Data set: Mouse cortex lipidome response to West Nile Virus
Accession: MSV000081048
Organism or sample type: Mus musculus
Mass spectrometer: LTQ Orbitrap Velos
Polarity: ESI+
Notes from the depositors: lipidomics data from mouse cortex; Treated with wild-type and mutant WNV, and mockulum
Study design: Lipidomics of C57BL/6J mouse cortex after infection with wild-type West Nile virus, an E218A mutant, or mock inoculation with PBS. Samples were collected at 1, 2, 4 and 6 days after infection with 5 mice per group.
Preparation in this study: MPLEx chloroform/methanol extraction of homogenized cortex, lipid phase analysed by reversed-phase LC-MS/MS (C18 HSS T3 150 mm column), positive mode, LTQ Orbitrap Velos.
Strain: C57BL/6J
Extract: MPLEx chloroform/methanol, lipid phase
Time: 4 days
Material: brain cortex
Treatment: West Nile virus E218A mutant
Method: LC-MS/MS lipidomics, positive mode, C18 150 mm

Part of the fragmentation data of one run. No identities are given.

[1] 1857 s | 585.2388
+ below 5%	195.120, 312.390, 367.226, 413.218, 438.074, 461.463, 468.731, 471.310, 495.760, 502.378
++ 5-25%	227.081, 283.182, 294.268, 301.236, 335.337, 381.321, 395.221, 449.399, 453.324, 486.433, 491.597, 523.602, 525.309, 527.027, 539.524, 540.442, 548.427, 566.876, 575.699
+++ above 25% of base peak	341.352, 521.571, 522.556, 567.568, 568.481, 576.771

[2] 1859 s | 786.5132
+ below 5%	109.016, 181.008, 191.912, 232.895, 385.278, 437.956, 493.284, 675.338
++ 5-25%	108.926, 124.075, 170.096, 206.073, 207.998, 225.096, 236.125, 289.757, 305.123, 341.302, 395.315, 473.374, 507.308, 536.339, 577.931, 660.322, 726.373, 769.387, 775.955
+++ above 25% of base peak	184.073, 208.069, 645.418, 743.397

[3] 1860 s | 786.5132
+ below 5%	341.377, 564.415, 644.797, 662.473
++ 5-25%	224.952, 562.386, 601.525, 663.377, 727.375, 730.465, 742.545, 768.486, 769.447
+++ above 25% of base peak	645.541, 743.434

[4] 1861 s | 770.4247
++ 5-25%	223.035, 548.340, 629.474, 647.454, 753.535
+++ above 25% of base peak	727.392

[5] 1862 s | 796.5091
+ below 5%	548.358, 635.566, 636.466, 680.415, 691.333, 738.554
++ 5-25%	184.096, 366.360, 415.351, 438.293, 512.366, 544.407, 556.423, 611.670, 637.656, 653.534, 673.756, 698.779, 716.622, 720.706, 736.872, 779.423
+++ above 25% of base peak	655.537, 737.722, 753.519, 760.541, 778.544

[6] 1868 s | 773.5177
++ 5-25%	225.108, 549.336, 632.594, 650.525, 729.403
+++ above 25% of base peak	730.423, 756.635

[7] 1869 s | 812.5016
+ below 5%	184.071, 341.246, 437.317, 635.599
++ 5-25%	207.974, 313.306, 419.403, 449.520, 560.423, 590.521, 605.659, 627.623, 653.555, 714.537, 725.526, 751.555, 753.449, 776.652, 795.440
+++ above 25% of base peak	578.486, 671.554, 769.468, 794.539

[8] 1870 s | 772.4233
++ 5-25%	208.037, 225.052, 548.351, 631.462, 649.475, 728.777
+++ above 25% of base peak	729.452, 755.598

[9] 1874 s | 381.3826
+ below 5%	147.166, 245.032, 281.279, 293.314, 307.155, 319.296
++ 5-25%	165.197, 179.186, 297.121, 321.236, 327.361, 337.354, 339.332, 352.759
+++ above 25% of base peak	309.335, 325.191, 353.372, 363.353

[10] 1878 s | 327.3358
+ below 5%	128.952, 263.931, 309.222
++ 5-25%	95.085, 153.069, 164.919, 174.992, 197.085, 215.071, 233.036, 251.047, 327.339
+++ above 25% of base peak	98.984

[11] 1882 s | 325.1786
+ below 5%	109.100, 142.128, 156.196, 185.094, 193.174, 198.169, 209.074, 213.143, 226.199, 240.147, 253.281, 265.053, 269.202, 281.160, 290.982
++ 5-25%	289.282, 290.224, 308.342
+++ above 25% of base peak	307.277, 325.176

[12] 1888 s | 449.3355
+ below 5%	417.403
++ 5-25%	183.148, 389.275, 413.444, 432.412
+++ above 25% of base peak	431.395, 449.330

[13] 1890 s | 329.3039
+ below 5%	217.148, 246.925
++ 5-25%	137.037, 174.960, 176.992, 187.135, 255.135, 268.955, 283.356, 284.210, 312.041
+++ above 25% of base peak	251.010, 252.957, 311.121

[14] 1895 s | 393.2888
+ below 5%	154.912, 159.179, 169.046, 179.225, 260.928, 317.349, 376.358, 384.214
++ 5-25%	168.104, 223.020, 239.232, 258.751, 262.076, 263.162, 266.911, 277.344, 279.152, 295.320, 310.861, 333.192, 336.985, 340.187, 350.974, 357.228, 361.446, 365.237
+++ above 25% of base peak	113.118, 114.125, 149.009, 150.088, 151.056, 280.228, 281.076, 375.318

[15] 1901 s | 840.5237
+ below 5%	184.107, 663.598, 796.515
++ 5-25%	341.203, 655.577, 681.607, 740.656, 779.557, 781.582, 797.592, 804.704
+++ above 25% of base peak	699.685, 822.568

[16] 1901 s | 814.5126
+ below 5%	95.086, 109.101, 149.096, 167.105, 185.075, 189.127, 201.090, 289.111, 339.289, 449.364, 778.497
++ 5-25%	133.064, 155.010, 161.133, 199.111, 206.072, 207.997, 217.122, 231.138, 289.179, 297.184, 310.309, 333.204, 376.248, 389.230, 395.315, 407.240, 629.407, 631.483, 655.490, 727.385, 796.507
+++ above 25% of base peak	184.073, 315.194, 341.303, 673.503

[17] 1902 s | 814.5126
++ 5-25%	341.402, 591.684, 629.594, 655.651, 716.594, 753.569, 755.652, 771.489, 778.563
+++ above 25% of base peak	673.564, 727.417, 796.585

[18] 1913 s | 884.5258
+ below 5%	513.232, 699.525, 866.487
++ 5-25%	167.979, 185.076, 421.194, 508.277, 600.229, 717.450
+++ above 25% of base peak	184.073, 341.304, 797.507

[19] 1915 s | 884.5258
+ below 5%	526.327, 663.635, 798.750
++ 5-25%	341.403, 552.543, 600.274, 650.392, 681.621, 717.428, 796.916, 824.455, 825.639, 840.795, 841.610, 848.574, 865.683, 867.709
+++ above 25% of base peak	699.573, 797.649, 866.585

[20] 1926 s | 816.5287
+ below 5%	728.443
++ 5-25%	184.069, 341.392, 631.572, 636.529, 657.625, 676.474, 729.463, 755.610, 757.594, 773.550, 780.607, 799.689
+++ above 25% of base peak	675.529, 798.606

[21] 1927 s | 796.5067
+ below 5%	392.406, 438.310, 563.364, 610.659, 637.493, 653.706, 672.805, 736.664, 738.317
++ 5-25%	184.072, 364.234, 433.322, 556.405, 611.691, 698.513, 753.464, 760.698
+++ above 25% of base peak	655.608, 737.579, 778.603

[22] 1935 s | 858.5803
+ below 5%	815.538
++ 5-25%	183.972, 207.944, 506.381, 651.631, 700.599, 702.569, 718.592, 799.615
+++ above 25% of base peak	673.582, 771.474, 822.586, 840.635, 858.577

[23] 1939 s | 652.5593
++ 5-25%	145.044, 152.928, 183.085, 185.115, 191.012, 200.196, 224.097, 228.154, 279.079, 312.348, 329.333, 330.350, 333.264, 339.417, 341.406, 364.327, 434.330, 486.501, 518.559, 608.582
+++ above 25% of base peak	141.136, 198.117, 202.089, 232.150, 323.298, 342.199, 343.359, 368.358, 384.194, 433.517, 541.201, 554.698, 592.661, 597.199, 615.655, 635.602

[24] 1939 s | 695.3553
+ below 5%	131.085, 333.229, 354.780
++ 5-25%	95.085, 119.084, 133.102, 165.031, 182.077, 184.073, 220.073, 238.122, 241.062, 244.091, 256.169, 257.138, 258.051, 274.179, 275.148, 297.123, 336.098, 342.307, 353.187, 355.112, 372.142, 410.135, 429.148, 438.207, 527.193, 583.264
+++ above 25% of base peak	256.133, 274.143, 329.242, 330.245, 341.304, 354.110, 428.146

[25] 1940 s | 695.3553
+ below 5%	208.082, 256.186, 274.320, 410.035, 411.380, 570.423, 597.534
++ 5-25%	330.323, 355.313, 412.158, 428.235, 527.317, 616.625, 635.615, 636.623, 678.510
+++ above 25% of base peak	329.304, 639.371

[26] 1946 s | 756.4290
+ below 5%	446.259
++ 5-25%	208.073, 225.051, 226.121, 365.233, 366.232, 445.203, 448.429, 449.528, 463.194, 464.158, 466.460, 476.471, 532.511, 533.367, 573.668, 615.592, 616.610, 632.566, 633.478, 697.538, 698.629, 712.535, 738.592, 739.576, 740.469
+++ above 25% of base peak	634.465, 713.458, 714.458

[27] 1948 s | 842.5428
+ below 5%	510.279, 524.459, 576.229
++ 5-25%	657.482, 683.623, 701.688, 719.525, 724.902, 728.588, 755.308, 799.572, 806.571, 810.538, 833.623
+++ above 25% of base peak	783.384, 824.647

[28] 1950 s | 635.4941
+ below 5%	618.587
++ 5-25%	330.310
+++ above 25% of base peak	329.252

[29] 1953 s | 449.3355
+ below 5%	433.127
++ 5-25%	432.316
+++ above 25% of base peak	431.341

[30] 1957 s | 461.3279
+ below 5%	445.028
++ 5-25%	206.045, 208.045, 360.262
+++ above 25% of base peak	322.326, 378.291, 443.373, 444.316

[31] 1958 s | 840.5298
+ below 5%	583.996, 622.229, 753.582
++ 5-25%	184.029, 482.225, 556.409, 574.263, 681.661, 797.538, 804.689, 808.669, 823.282
+++ above 25% of base peak	699.644, 781.532, 822.541

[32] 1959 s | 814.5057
+ below 5%	340.263, 499.742, 506.453, 582.447, 591.734, 797.744
++ 5-25%	167.931, 184.076, 341.403, 394.360, 451.183, 465.263, 481.710, 496.470, 505.216, 522.460, 529.194, 530.282, 607.645, 611.698, 629.507, 636.032, 669.661, 674.439, 682.884, 690.565, 716.722, 756.797, 764.479, 771.552, 772.546, 786.682
+++ above 25% of base peak	673.586, 727.469, 755.641, 796.610

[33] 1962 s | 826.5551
+ below 5%	390.181, 443.279, 455.212, 483.321, 495.812, 508.331, 528.337, 537.253, 546.964, 559.723, 570.382, 590.208, 608.369, 610.803, 641.334, 642.588, 650.673, 668.693, 672.446, 675.342, 685.501, 686.540, 693.637, 726.156, 728.547, 746.537, 766.333, 767.541, 768.530, 769.463, 782.676, 783.563, 790.546, 794.505
++ 5-25%	808.510
+++ above 25% of base peak	826.552

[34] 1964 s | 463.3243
++ 5-25%	208.075, 210.064, 323.362, 362.301, 379.286, 380.309
+++ above 25% of base peak	322.350, 444.376, 445.369, 446.340

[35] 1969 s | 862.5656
+ below 5%	219.173, 341.305, 399.214
++ 5-25%	120.966, 164.920, 233.082, 443.254, 655.563, 677.548, 703.488, 739.511, 801.464, 803.479
+++ above 25% of base peak	184.073, 207.997, 679.487, 721.499, 775.521, 819.472

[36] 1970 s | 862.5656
+ below 5%	577.266, 679.616
++ 5-25%	593.339, 640.359, 655.786, 677.586, 777.568, 801.707, 804.562
+++ above 25% of base peak	721.627, 739.581, 775.651, 803.498, 819.633, 826.502, 844.594

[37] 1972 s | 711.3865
+ below 5%	665.512
++ 5-25%	264.318, 373.316, 399.166, 428.066, 444.161, 472.146, 486.541, 500.106, 541.623, 585.474, 599.669, 601.606, 612.589, 624.365, 650.524, 651.397, 655.461, 669.680, 674.646, 678.630, 694.500, 709.547
+++ above 25% of base peak	529.346, 587.495, 652.680, 683.365, 689.154, 692.678

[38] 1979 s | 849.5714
+ below 5%	92.878, 644.472
++ 5-25%	266.114
+++ above 25% of base peak	184.073, 219.174, 350.170

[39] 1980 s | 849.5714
+ below 5%	512.275, 618.509, 840.191
++ 5-25%	219.161, 664.628, 708.513, 751.479, 762.697, 764.219, 790.664, 806.608, 832.944
+++ above 25% of base peak	350.169, 568.235, 786.576, 831.619

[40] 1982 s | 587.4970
++ 5-25%	281.115, 339.251, 341.255, 342.196, 394.685, 411.194, 414.320, 425.170, 445.539, 447.504, 455.223, 457.319, 466.504, 471.263, 475.447, 479.256, 502.031, 505.354, 506.097, 511.405, 526.716, 541.437, 544.269, 545.289, 551.789, 552.467
+++ above 25% of base peak	376.238, 393.311, 417.402, 489.374, 524.751, 527.584, 529.385, 542.417, 569.244, 570.418
